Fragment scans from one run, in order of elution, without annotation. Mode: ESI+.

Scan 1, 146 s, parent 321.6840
70.033   26.42
72.050   8.05
84.015   9.00
84.051   34.99
86.066   22.27
102.028   6.62
110.045   17.33
112.057   7.76
120.055   18.71
127.062   18.66
129.077   100.00
130.026   11.63
130.062   10.85
130.081   11.11
136.051   9.19
141.078   7.90
147.090   6.10
148.038   10.14
155.061   7.62
156.055   16.16
166.070   5.48
169.078   7.65
175.100   12.23
181.113   11.40
185.145   9.14
186.104   40.04
195.095   8.33
197.145   7.98
226.105   6.70
237.142   7.41
245.097   24.77
255.130   5.46
256.151   6.03
267.169   20.98
270.173   6.05
285.179   21.77

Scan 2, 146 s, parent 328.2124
70.033   34.47
72.049   31.10
84.015   15.73
84.051   48.85
86.067   84.67
102.026   9.65
110.045   62.79
112.058   18.41
115.061   15.00
116.044   100.00
120.057   25.63
129.077   70.90
136.053   18.65
139.062   12.21
140.055   8.68
141.080   8.96
147.090   10.63
152.083   7.70
156.053   12.08
166.038   12.85
167.037   38.35
167.073   10.91
167.093   8.15
170.041   8.03
175.099   11.44
183.094   8.36
185.084   8.76
185.145   61.62
186.104   9.00
195.066   9.25
197.086   11.80
209.074   7.75
213.141   7.70
215.115   7.95
229.139   21.53
269.146   7.95

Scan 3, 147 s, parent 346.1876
69.038   6.05
72.049   7.60
84.051   8.60
86.067   100.00
87.070   5.18
88.009   6.03
110.045   6.96
118.060   19.18
120.055   5.25
127.061   10.25
129.077   10.34
141.078   7.25
142.063   5.70
152.048   21.35
156.055   3.08
156.079   3.98
157.111   3.03
166.067   3.76
169.077   4.05
173.071   12.73
183.093   11.98
187.089   36.57
188.093   3.66
198.058   16.75
201.105   22.63
215.084   6.03
229.102   11.61
233.097   24.57

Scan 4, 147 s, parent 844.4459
86.066   2.13
129.078   2.40
147.090   2.03
199.090   2.66
225.108   1.55
227.087   9.54
228.090   1.59
230.096   3.11
243.118   1.55
257.147   3.56
258.131   3.28
275.159   6.16
300.145   1.83
310.128   4.74
328.141   10.44
329.144   1.58
340.179   2.02
345.167   3.10
358.201   1.73
376.211   14.58
377.212   2.57
428.207   1.49
438.195   3.60
456.204   6.62
457.210   2.64
469.225   1.92
474.218   2.15
584.301   3.57
585.296   2.33
602.314   39.89
603.316   14.22
604.317   2.59
715.406   1.99
826.432   1.97
827.429   2.36
844.444   100.00

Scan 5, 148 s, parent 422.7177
70.033   25.22
84.051   24.85
86.067   63.33
110.045   25.98
112.051   14.77
116.045   22.22
120.054   18.08
129.077   100.00
130.024   10.74
130.062   17.21
136.050   21.50
141.042   16.46
141.078   12.82
143.096   12.07
147.091   23.54
156.054   13.88
169.075   21.31
173.072   18.38
197.112   11.44
199.090   19.13
213.106   17.65
215.121   10.43
217.101   41.48
227.086   31.93
230.101   12.19
240.118   11.32
257.146   10.48
258.133   18.92
264.114   10.81
276.156   14.01
302.146   10.60
328.143   14.37
330.679   13.40
341.138   17.14
376.211   17.09
389.162   14.39

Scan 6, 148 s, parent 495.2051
70.034   21.26
72.049   21.92
84.014   14.65
84.051   34.35
86.067   30.49
102.027   18.57
110.045   60.11
120.056   100.00
121.058   16.31
129.078   96.58
130.062   14.76
136.051   24.11
143.094   16.08
147.090   13.65
156.054   19.95
157.075   11.95
159.057   16.28
166.066   99.17
167.064   19.64
169.079   18.02
175.097   14.65
183.093   12.74
185.036   36.67
187.088   48.95
200.054   13.02
203.049   38.23
207.097   11.99
215.087   40.26
231.045   29.03
235.092   34.11
240.124   17.83
245.099   13.12
246.060   20.68
279.119   15.38
281.101   61.82
396.133   21.58

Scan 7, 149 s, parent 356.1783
70.033   13.34
72.049   33.13
84.014   9.62
84.051   33.18
86.067   37.72
110.044   63.92
120.054   18.90
129.078   100.00
130.062   9.62
136.051   15.03
141.078   13.88
143.095   12.20
147.088   20.31
156.055   86.82
157.073   11.68
169.076   17.24
175.099   16.61
183.094   15.22
186.105   9.25
187.090   12.45
197.108   10.66
201.105   60.50
211.090   10.29
221.086   11.83
226.102   17.43
228.115   10.86
229.103   21.88
242.134   15.47
243.119   11.46
244.114   9.64
249.086   19.96
267.096   35.13
272.160   10.36
275.159   16.14
285.105   21.90
297.147   9.35

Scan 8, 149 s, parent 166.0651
77.008   9.09
79.023   4.47
80.017   5.72
84.930   10.74
91.024   10.30
93.041   7.09
95.021   3.64
103.026   62.45
107.025   4.23
120.055   100.00
121.059   10.70
149.090   3.33

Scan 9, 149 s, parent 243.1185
84.014   89.70
84.051   9.83
86.067   100.00
87.070   4.61
110.044   7.76
129.041   3.68
129.077   6.43
132.078   23.56
152.086   4.88
197.110   11.33
198.084   6.37
227.068   7.16

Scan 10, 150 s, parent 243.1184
82.035   3.60
84.015   100.00
84.051   16.27
85.014   3.40
86.067   77.69
87.071   3.35
110.044   7.14
120.055   5.00
129.077   8.05
132.077   14.26
141.043   3.07
197.110   5.13
198.087   3.12
241.082   3.51

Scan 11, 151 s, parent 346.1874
70.033   6.04
72.049   69.34
84.051   14.60
86.067   54.93
88.010   13.40
109.997   3.96
110.044   13.77
113.080   4.16
120.055   9.91
124.051   7.48
129.077   25.05
132.077   75.98
133.080   3.81
136.052   5.02
138.069   3.74
141.079   33.86
142.063   9.25
143.093   10.03
156.080   10.62
166.065   33.94
167.066   5.22
169.076   49.41
170.081   3.83
183.093   15.33
184.078   5.98
187.088   97.46
188.093   6.11
198.058   4.56
201.105   100.00
202.108   8.95
212.074   42.55
213.077   4.14
215.085   29.69
229.101   21.52
247.114   56.59
248.117   4.43

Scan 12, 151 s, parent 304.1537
72.049   10.44
84.051   7.93
86.066   5.73
110.044   6.63
118.039   5.18
120.055   3.58
127.061   3.14
129.077   7.97
130.041   8.52
132.056   16.09
142.042   4.90
144.058   20.10
146.037   38.11
147.040   4.95
159.070   36.23
160.072   3.54
170.038   9.19
175.099   3.12
188.051   100.00
189.054   10.14
205.079   9.58

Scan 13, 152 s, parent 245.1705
70.033   4.34
84.012   3.90
84.051   15.73
86.067   100.00
110.045   6.14
112.058   3.16
120.056   3.11
129.078   10.64
132.077   4.91

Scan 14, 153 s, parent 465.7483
70.034   20.67
72.048   25.49
84.050   34.96
86.066   81.49
110.045   69.38
112.051   16.30
116.044   18.85
120.055   48.49
129.077   100.00
130.062   21.63
136.052   32.15
143.096   18.70
147.091   23.22
156.054   21.78
159.069   16.22
169.075   33.15
175.098   28.03
182.063   20.34
187.088   37.30
188.052   19.37
199.162   18.15
201.105   26.81
203.084   27.27
205.081   21.70
215.086   43.97
215.122   27.88
226.102   20.89
229.102   20.03
229.139   29.81
244.151   26.07
263.125   37.18
272.120   17.26
279.121   16.19
348.153   17.55
376.187   49.63
463.225   21.59

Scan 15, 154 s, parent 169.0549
84.931   0.83
115.028   22.64
116.031   2.21
141.033   1.15
142.041   4.73
167.038   0.80
169.055   100.00

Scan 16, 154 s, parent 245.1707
69.039   4.88
70.033   24.07
71.038   4.42
72.049   8.10
84.014   6.64
84.051   61.77
86.067   100.00
87.067   5.07
91.024   5.30
97.049   4.91
103.028   7.79
107.021   5.80
110.044   13.35
112.060   17.88
115.063   4.88
116.045   5.26
120.054   18.96
124.055   3.92
129.077   31.79
130.062   6.10
139.064   9.10
152.085   5.53
153.082   4.45
155.069   4.03
156.059   4.11
157.085   10.60
166.075   8.33
169.054   4.18
169.112   10.83
182.072   9.64
183.069   6.79
197.080   6.18
211.137   4.64
228.167   5.03
229.168   5.18
242.182   4.68

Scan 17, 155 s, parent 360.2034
70.033   21.40
72.049   39.65
84.014   27.91
84.051   51.22
86.067   100.00
102.027   28.37
110.044   41.11
112.058   8.50
116.044   9.31
120.056   25.46
128.083   9.23
129.078   73.93
130.027   8.50
132.078   48.32
136.052   12.44
143.094   16.42
152.060   6.82
155.097   7.95
156.053   11.71
157.084   6.82
159.071   6.60
173.108   8.02
175.099   6.71
183.093   8.50
183.129   7.90
188.050   7.29
197.081   7.53
197.110   37.16
201.105   59.18
202.108   8.34
215.121   7.65
229.103   8.48
231.108   13.42
243.118   40.06
245.106   6.93
247.115   12.32

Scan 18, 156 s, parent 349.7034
70.033   29.61
84.051   47.53
86.066   100.00
110.044   28.49
112.060   28.83
115.061   20.96
120.054   38.60
129.077   91.94
130.062   12.10
130.078   10.15
136.052   38.62
140.057   9.24
147.090   11.63
156.055   16.87
157.082   11.85
157.112   49.56
158.069   10.64
166.069   11.99
175.099   16.43
183.129   16.67
185.083   12.56
185.109   20.46
186.109   15.71
188.110   10.97
201.103   11.66
211.129   9.88
226.104   14.65
227.087   10.04
229.139   11.88
237.110   10.89
245.098   61.08
246.100   12.73
253.153   35.82
255.129   14.04
270.177   12.37
341.222   26.95

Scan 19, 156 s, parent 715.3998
84.051   16.14
86.067   36.45
110.045   20.73
129.078   76.17
186.105   20.85
187.088   29.93
199.162   72.66
205.064   58.54
214.104   26.64
215.122   21.39
227.159   51.66
228.119   20.12
229.102   15.97
245.098   23.73
257.146   100.00
271.161   16.21
285.143   83.40
286.143   18.52
299.162   47.49
304.139   16.66
314.174   21.02
360.136   17.65
370.237   21.11
377.137   15.97
384.255   16.99
398.233   63.28
412.250   41.82
418.190   26.44
483.323   29.10
489.228   72.61
490.225   19.13
511.319   40.36
512.320   16.42
697.381   17.24
713.381   40.23
715.398   96.73

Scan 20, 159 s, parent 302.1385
70.033   4.00
114.029   7.43
116.044   6.40
120.055   6.96
125.045   4.09
129.077   4.11
130.040   14.26
132.056   35.06
133.060   3.48
142.042   6.52
144.057   10.13
159.070   100.00
160.073   7.20
170.039   18.90
211.070   3.07
285.111   5.03

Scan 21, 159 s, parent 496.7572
70.033   46.31
72.049   11.70
84.051   18.09
86.067   41.09
102.027   14.12
110.044   49.44
120.055   19.96
129.078   97.56
136.051   22.51
141.079   11.36
147.090   14.28
156.055   15.62
167.061   11.88
169.077   15.86
173.073   17.43
183.129   100.00
184.133   19.87
185.074   16.41
187.089   11.36
201.106   14.40
203.084   13.78
211.127   59.47
213.105   11.02
215.122   24.13
226.137   11.38
229.138   21.96
252.096   11.96
264.128   17.77
284.148   15.25
323.173   16.20
351.166   16.54
381.144   15.83
480.216   15.22
494.226   21.01
495.250   11.46
496.758   19.75

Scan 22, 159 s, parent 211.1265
70.033   32.96
84.051   3.11
86.067   33.59
98.031   31.13
111.999   5.62
114.065   11.16
120.055   4.32
126.054   9.42
127.061   4.68
137.048   5.88
138.013   3.05
138.104   46.14
139.107   3.84
153.044   12.28
154.052   100.00
155.056   11.39
155.133   20.79
183.130   31.05
184.132   3.99
194.098   3.66
209.109   3.14
211.126   35.57

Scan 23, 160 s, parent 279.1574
69.038   4.37
70.033   7.62
72.048   3.21
84.013   5.93
84.051   26.64
86.067   100.00
87.072   4.81
103.026   5.27
107.023   3.41
110.045   18.07
119.024   3.08
120.055   81.79
121.058   7.18
125.047   3.00
129.078   13.99
130.041   7.54
136.054   6.59
151.066   3.65
159.069   3.00
166.066   13.81
167.069   3.63
170.038   3.27
175.098   4.21
229.139   3.74

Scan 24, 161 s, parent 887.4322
86.068   4.91
110.045   4.71
129.077   4.64
169.113   9.74
197.111   16.71
198.110   6.80
217.102   6.51
226.101   28.88
229.140   7.34
245.096   4.61
261.102   5.51
263.092   5.54
263.123   5.83
334.132   6.49
340.159   5.08
341.137   16.74
358.164   100.00
359.164   21.89
383.186   8.21
412.174   5.15
429.206   16.56
430.207   8.01
431.197   6.12
459.218   24.27
460.223   4.64
502.265   8.43
530.259   39.43
531.265   9.13
559.251   5.05
627.316   6.29
755.372   7.26
756.367   4.74
870.419   6.49
884.459   15.21
885.448   19.34
887.434   95.95

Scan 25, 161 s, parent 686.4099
70.033   27.34
84.051   34.38
86.066   47.75
110.044   25.88
129.077   79.49
171.093   24.15
171.128   45.70
197.111   31.93
199.125   94.34
203.084   100.00
213.069   25.51
215.121   39.48
228.117   31.35
229.102   27.71
229.138   62.16
230.098   28.27
231.082   24.63
245.098   70.75
254.135   32.76
259.089   34.64
268.151   26.68
272.148   27.78
296.188   25.12
344.183   36.01
353.209   52.88
367.227   27.51
372.180   57.23
395.258   40.94
413.270   29.71
466.299   63.04
473.226   29.17
484.308   45.48
485.268   29.83
622.034   23.77
683.352   36.01
684.356   42.94

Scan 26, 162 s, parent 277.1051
84.014   13.61
84.051   4.88
86.066   14.62
103.027   5.87
110.044   3.31
120.055   100.00
121.058   8.26
166.065   10.28
186.072   3.91
231.096   3.85

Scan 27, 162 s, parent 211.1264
70.033   24.54
72.013   3.64
84.052   5.22
85.054   3.42
93.016   3.64
95.029   3.51
98.033   26.12
110.046   9.51
110.073   3.11
111.064   3.81
112.061   5.92
114.067   11.92
118.015   4.78
119.020   3.02
120.055   6.92
122.062   4.29
124.064   4.38
127.064   8.54
129.077   3.16
130.061   3.77
136.026   7.50
138.030   3.29
138.104   23.67
140.026   17.79
153.043   4.51
154.053   25.20
155.133   7.06
166.102   7.54
167.039   100.00
168.044   4.64
183.129   12.05
184.134   3.02
185.051   47.29
194.098   3.77
211.127   39.62

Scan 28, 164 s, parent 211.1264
70.033   46.31
72.013   10.36
86.067   9.41
96.052   2.54
98.032   43.70
110.034   4.88
114.065   38.84
115.068   2.19
125.046   2.76
126.054   2.06
127.062   7.53
137.047   2.34
138.104   67.63
139.106   5.67
153.044   7.20
154.051   38.04
155.055   2.63
155.132   9.25
165.117   2.10
166.102   5.97
167.039   4.52
167.132   4.20
183.129   31.69
185.051   3.01
194.098   8.20
209.111   3.45
211.126   100.00

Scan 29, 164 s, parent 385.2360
70.033   31.30
72.049   15.54
84.015   11.27
84.050   41.70
86.067   36.91
102.027   8.15
110.044   49.41
112.060   13.44
114.064   11.41
116.045   11.13
120.055   37.94
127.062   9.94
128.082   22.07
129.078   100.00
130.079   10.85
136.052   28.96
141.079   11.57
143.093   15.92
147.092   10.36
166.075   9.48
167.063   8.21
169.077   9.94
169.112   26.39
175.098   11.05
177.082   11.46
183.130   10.44
195.063   8.90
197.110   19.64
211.127   24.71
212.087   8.79
215.120   21.18
227.085   11.10
229.138   69.92
231.107   11.32
278.119   8.90
324.123   17.91

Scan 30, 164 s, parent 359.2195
69.037   3.40
70.033   4.62
84.051   9.01
86.067   100.00
87.069   6.34
88.010   4.46
109.996   4.88
110.045   6.40
120.056   4.82
129.078   16.80
132.077   22.74
138.068   4.62
141.079   24.34
146.037   6.65
155.097   5.72
156.081   8.15
159.070   5.56
166.065   30.35
167.067   3.76
183.093   24.13
184.095   3.42
187.088   22.24
188.051   25.61
200.122   6.91
201.105   62.35
202.106   5.18
205.078   3.48
211.090   5.81
212.074   30.30
213.079   5.01
216.094   3.73
228.117   6.21
229.103   22.12
230.104   3.51
246.129   7.42
247.114   25.63

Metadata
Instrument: impact HD
Run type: medium control
Extract: 50% methanol in water
Method: C18 reversed phase, positive ESI, Q-TOF (impact HD)
Medium: ISP2 agar
Data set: Amycolatopsis sp AA4 - small dataset
Keywords: Amycolatopsis, Actinobacteria
